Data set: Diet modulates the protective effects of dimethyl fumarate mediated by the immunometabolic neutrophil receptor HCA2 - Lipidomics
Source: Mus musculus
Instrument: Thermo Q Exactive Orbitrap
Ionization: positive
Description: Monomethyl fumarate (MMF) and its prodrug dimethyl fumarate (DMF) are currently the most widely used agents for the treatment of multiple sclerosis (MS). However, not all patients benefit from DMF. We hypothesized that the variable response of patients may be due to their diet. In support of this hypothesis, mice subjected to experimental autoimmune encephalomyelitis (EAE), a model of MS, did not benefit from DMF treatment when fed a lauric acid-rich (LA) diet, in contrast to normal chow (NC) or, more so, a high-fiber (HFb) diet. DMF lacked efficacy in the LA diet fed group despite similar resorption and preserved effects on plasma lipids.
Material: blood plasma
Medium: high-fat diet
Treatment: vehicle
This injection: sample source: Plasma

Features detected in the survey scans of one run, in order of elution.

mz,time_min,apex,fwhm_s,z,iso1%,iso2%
1437.128,12.24,4.1e5,12,1,119,53
643.530,12.29,4.8e6,15,1,47,12
625.520,12.29,3.0e6,15,1,45,-
800.558,12.29,2.8e6,18,1,45,13
844.619,12.29,2.8e6,15,1,56,25
958.690,12.29,2.5e6,12,1,51,-
681.486,12.29,2.3e6,12,1,49,-
1308.035,12.29,1.6e6,12,1,83,-
1411.111,12.29,1.1e6,16,1,92,47
589.556,12.29,1.0e6,15,1,60,-
339.289,12.29,8.0e5,19,-,-,-
1451.107,12.29,7.5e5,16,1,102,102
853.607,12.29,6.1e5,16,-,-,-
1502.128,12.29,4.0e5,12,-,-,-
549.488,12.29,3.9e5,12,-,-,-
976.736,12.29,3.9e5,19,1,47,-
1475.105,12.29,3.1e5,16,-,-,-
770.606,12.33,8.1e6,16,1,48,-
890.586,12.33,3.1e6,25,-,-,-
1465.123,12.33,2.6e6,12,1,103,-
1461.127,12.33,1.5e6,12,1,98,56
792.589,12.33,1.4e6,19,1,53,-
886.591,12.33,9.5e5,25,1,59,-
907.576,12.33,7.5e5,9,1,54,-
958.571,12.33,5.3e5,31,-,-,-
890.661,12.33,4.7e5,34,1,66,-
984.706,12.40,2.9e6,16,1,63,23
1503.136,12.40,2.0e6,16,1,97,-
2234.458,12.40,1.5e6,10,1,126,-
1638.247,12.40,1.4e6,13,1,108,51
1574.148,12.40,1.2e6,13,-,-,-
1548.169,12.40,9.2e5,24,1,123,-
1634.247,12.40,6.9e5,13,1,93,67
1576.158,12.40,6.8e5,13,-,-,-
1618.214,12.40,5.5e5,13,1,113,79
859.664,12.40,5.2e5,18,-,-,-
1151.710,12.40,5.2e5,13,-,-,-
1538.157,12.40,4.4e5,13,-,-,-
361.273,12.40,4.3e5,16,-,-,-
932.499,12.40,4.0e5,16,-,-,-
797.546,12.40,3.6e5,18,-,-,-
896.679,12.40,3.6e5,24,-,-,-
664.458,12.40,3.2e5,39,-,-,-
256.300,12.40,3.1e5,42,-,-,-
1608.215,12.40,2.6e5,22,-,-,-
774.542,12.44,5.4e6,16,1,45,-
611.540,12.44,3.7e6,16,1,42,-
1590.184,12.44,2.8e6,13,1,101,42
796.524,12.44,2.3e6,18,1,43,-
1552.170,12.44,1.8e6,13,1,120,57
1464.894,12.44,1.6e6,13,1,75,44
1660.228,12.44,1.6e6,13,1,82,49
1612.159,12.44,1.5e6,13,1,118,65
1526.867,12.44,1.5e6,18,1,97,48
876.588,12.44,1.4e6,16,1,58,-
1634.144,12.44,1.3e6,13,1,99,65
800.539,12.44,1.2e6,13,1,66,-
1676.257,12.44,1.0e6,13,1,100,51
1698.238,12.44,1.0e6,16,1,124,65
605.551,12.44,1.0e6,16,1,43,-
1597.135,12.44,9.7e5,13,-,-,-
774.930,12.44,8.4e5,16,2,101,-
1656.229,12.44,7.4e5,24,1,101,52
801.698,12.44,7.3e5,16,-,-,-
1193.739,12.44,6.9e5,16,2,87,-
842.108,12.44,6.9e5,16,-,-,-
864.509,12.44,6.6e5,16,1,61,-
897.680,12.44,6.3e5,19,1,73,-
1415.106,12.44,6.1e5,13,1,92,-
1622.207,12.44,6.0e5,34,1,126,-
1279.826,12.44,6.0e5,25,-,-,-
1650.235,12.44,5.4e5,13,-,-,-
861.116,12.44,5.3e5,16,-,-,-
392.292,12.44,5.1e5,13,-,-,-
1515.879,12.44,4.9e5,13,2,117,-
1564.167,12.44,4.5e5,19,1,87,-
1570.153,12.44,3.8e5,16,-,-,-
1647.212,12.44,3.7e5,13,-,-,-
1174.733,12.44,3.0e5,13,2,138,-
840.721,12.44,2.9e5,16,-,-,-
757.558,12.44,2.6e5,37,-,-,-
954.578,12.44,2.4e5,18,-,-,-
928.602,12.50,4.5e6,22,1,58,16
891.589,12.50,1.7e6,25,-,-,-
503.108,12.50,1.2e6,13,-,-,-
1594.858,12.50,6.1e5,16,1,68,-
996.590,12.50,5.9e5,22,1,69,-
888.644,12.50,3.5e5,19,-,-,-
1673.225,12.50,3.3e5,12,-,-,-
959.578,12.50,2.7e5,22,-,-,-
766.611,12.55,8.7e6,25,1,47,13
725.164,12.55,9.3e5,13,-,-,-
945.592,12.55,7.8e5,22,1,47,-
704.559,12.55,4.6e5,28,-,-,-
1064.576,12.55,3.7e5,19,-,-,-
854.663,12.55,2.2e5,11,-,-,-
870.635,12.60,2.3e6,18,1,56,16
875.623,12.60,6.9e5,15,-,-,-
807.635,12.65,8.4e6,18,1,51,15
863.630,12.65,2.2e6,31,-,-,-
